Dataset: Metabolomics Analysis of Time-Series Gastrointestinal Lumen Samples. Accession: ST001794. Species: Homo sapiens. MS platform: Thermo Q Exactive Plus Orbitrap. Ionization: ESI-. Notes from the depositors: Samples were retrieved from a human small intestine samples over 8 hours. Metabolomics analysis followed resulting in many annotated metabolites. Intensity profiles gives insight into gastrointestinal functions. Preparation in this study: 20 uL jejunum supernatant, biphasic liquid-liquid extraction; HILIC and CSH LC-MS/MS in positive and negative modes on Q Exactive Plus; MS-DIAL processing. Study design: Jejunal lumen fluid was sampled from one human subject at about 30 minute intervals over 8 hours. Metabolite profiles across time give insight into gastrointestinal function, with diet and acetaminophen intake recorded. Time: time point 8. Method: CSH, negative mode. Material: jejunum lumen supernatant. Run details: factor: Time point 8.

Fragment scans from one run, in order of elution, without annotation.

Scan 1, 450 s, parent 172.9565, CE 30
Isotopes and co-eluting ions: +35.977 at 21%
+++ [over 40%]: [154.946]
++ [10 to 40%]: [172.956]
+ [up to 10%]: [154.976 76.968]

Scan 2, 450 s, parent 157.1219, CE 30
+++ [over 40%]: [157.122 113.925]
++ [10 to 40%]: [98.937 75.007]
+ [up to 10%]: [146.159 113.095 96.975 93.052 89.023]

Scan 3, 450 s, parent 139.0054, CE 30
+++ [over 40%]: [96.958]
++ [10 to 40%]: [139.005]
+ [up to 10%]: [103.753 76.051]

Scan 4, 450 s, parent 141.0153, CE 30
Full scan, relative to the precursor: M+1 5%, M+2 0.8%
+++ [over 40%]: [114.324 112.870]

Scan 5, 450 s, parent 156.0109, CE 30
+++ [over 40%]: [156.011 92.049]
+ [up to 10%]: [79.980 78.972]

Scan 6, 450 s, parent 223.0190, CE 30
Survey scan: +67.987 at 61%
+++ [over 40%]: [141.015]
+ [up to 10%]: [134.820 81.982 70.029]

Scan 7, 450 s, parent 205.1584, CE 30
+++ [over 40%]: [205.158]
+ [up to 10%]: [162.892 152.140 100.346 91.471 87.197 74.308]

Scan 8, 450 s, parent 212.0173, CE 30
+++ [over 40%]: [148.112 146.096]
++ [10 to 40%]: [156.011 141.000 136.042 92.049]
+ [up to 10%]: [134.027]

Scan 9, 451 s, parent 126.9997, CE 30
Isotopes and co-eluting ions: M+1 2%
+++ [over 40%]: [118.111 92.929]

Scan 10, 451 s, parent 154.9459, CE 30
+++ [over 40%]: [154.946]
+ [up to 10%]: [122.232 107.634 86.724 74.687 73.927 72.991 71.228]

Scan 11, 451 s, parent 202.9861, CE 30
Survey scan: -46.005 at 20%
+++ [over 40%]: [174.991]
++ [10 to 40%]: [202.986 160.975]
+ [up to 10%]: [132.980 121.028]

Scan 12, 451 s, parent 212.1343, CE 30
+++ [over 40%]: [148.112 146.096]
++ [10 to 40%]: [156.011 141.000 136.042 92.049]
+ [up to 10%]: [134.027]

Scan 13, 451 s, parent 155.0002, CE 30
+++ [over 40%]: [72.991]
++ [10 to 40%]: [124.288 87.297 85.183]

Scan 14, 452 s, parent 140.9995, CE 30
+++ [over 40%]: [88.567 81.077]

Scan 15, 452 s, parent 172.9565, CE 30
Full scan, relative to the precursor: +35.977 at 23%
+++ [over 40%]: [154.946]
++ [10 to 40%]: [172.956]
+ [up to 10%]: [76.968]

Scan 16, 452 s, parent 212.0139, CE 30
+++ [over 40%]: [148.112 146.096]
++ [10 to 40%]: [156.011 141.000 136.042 92.049]
+ [up to 10%]: [134.027]

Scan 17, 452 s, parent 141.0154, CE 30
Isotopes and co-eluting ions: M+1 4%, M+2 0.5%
+++ [over 40%]: [128.830 79.259 76.648]

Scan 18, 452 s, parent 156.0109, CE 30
+++ [over 40%]: [156.011 92.049]
+ [up to 10%]: [79.979 78.972]

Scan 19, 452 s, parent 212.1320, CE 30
+++ [over 40%]: [148.112 146.096]
++ [10 to 40%]: [156.011 141.000 136.042 92.049]
+ [up to 10%]: [212.135]

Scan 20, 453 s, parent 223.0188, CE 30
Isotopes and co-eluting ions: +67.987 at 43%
+++ [over 40%]: [141.015]
+ [up to 10%]: [141.051 136.910 115.981 99.005]

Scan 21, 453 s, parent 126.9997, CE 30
+++ [over 40%]: [121.381 106.522 97.523]

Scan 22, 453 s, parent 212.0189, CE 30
+++ [over 40%]: [148.112 146.096]
++ [10 to 40%]: [156.011 141.000 136.042 92.049]
+ [up to 10%]: [134.027]

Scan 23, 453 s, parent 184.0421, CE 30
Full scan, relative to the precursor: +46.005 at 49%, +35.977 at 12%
+++ [over 40%]: [184.042]
++ [10 to 40%]: [166.032]
+ [up to 10%]: [144.938 116.899 94.979 76.968 70.025]

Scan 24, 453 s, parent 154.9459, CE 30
+++ [over 40%]: [154.946]
+ [up to 10%]: [123.579 104.668 73.028 72.991]

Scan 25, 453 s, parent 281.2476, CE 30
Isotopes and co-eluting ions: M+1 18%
+++ [over 40%]: [281.248]
+ [up to 10%]: [116.971]

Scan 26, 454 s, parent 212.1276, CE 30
+++ [over 40%]: [148.112 146.096]
++ [10 to 40%]: [156.011 141.000 136.042 92.049]
+ [up to 10%]: [134.026 93.033]

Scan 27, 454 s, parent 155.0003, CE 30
+++ [over 40%]: [72.991]
++ [10 to 40%]: [123.022 106.663]

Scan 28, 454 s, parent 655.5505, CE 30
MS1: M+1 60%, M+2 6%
+++ [over 40%]: [653.752 249.986 233.578 201.661 103.293 70.113]

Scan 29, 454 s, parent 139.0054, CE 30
+++ [over 40%]: [96.959]
++ [10 to 40%]: [139.006]
+ [up to 10%]: [133.088 77.413 73.569]

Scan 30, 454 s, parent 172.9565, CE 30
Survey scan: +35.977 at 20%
+++ [over 40%]: [154.946]
++ [10 to 40%]: [172.956]
+ [up to 10%]: [154.915 76.969]

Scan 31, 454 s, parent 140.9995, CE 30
+++ [over 40%]: [102.959 93.533 88.857 82.515 75.060]

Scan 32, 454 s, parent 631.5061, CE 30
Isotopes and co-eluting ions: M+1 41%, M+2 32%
+++ [over 40%]: [204.544 203.094 153.430 152.101 106.755 71.254]

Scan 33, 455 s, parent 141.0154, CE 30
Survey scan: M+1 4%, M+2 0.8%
+++ [over 40%]: [116.540 83.092]

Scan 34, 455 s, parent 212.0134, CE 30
+++ [over 40%]: [148.112 146.096]
++ [10 to 40%]: [156.011 141.000 136.042 92.049]
+ [up to 10%]: [134.027]

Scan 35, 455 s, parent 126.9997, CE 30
+++ [over 40%]: [98.575 97.499 77.685]

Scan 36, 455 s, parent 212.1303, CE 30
+++ [over 40%]: [148.112 146.096]
++ [10 to 40%]: [156.011 141.000 136.042 92.049]

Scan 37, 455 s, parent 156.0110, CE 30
+++ [over 40%]: [156.011 92.049]
+ [up to 10%]: [154.014 79.980 78.972]

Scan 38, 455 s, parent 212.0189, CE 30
+++ [over 40%]: [148.112 146.096]
++ [10 to 40%]: [156.011 141.000 136.042 92.049]
+ [up to 10%]: [134.027]

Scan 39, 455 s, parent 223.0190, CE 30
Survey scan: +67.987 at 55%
+++ [over 40%]: [141.015]
+ [up to 10%]: [121.928 116.972 99.005]

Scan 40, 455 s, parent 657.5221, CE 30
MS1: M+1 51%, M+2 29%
+++ [over 40%]: [304.209]
++ [10 to 40%]: [442.874 207.430 183.310 131.552 122.929]
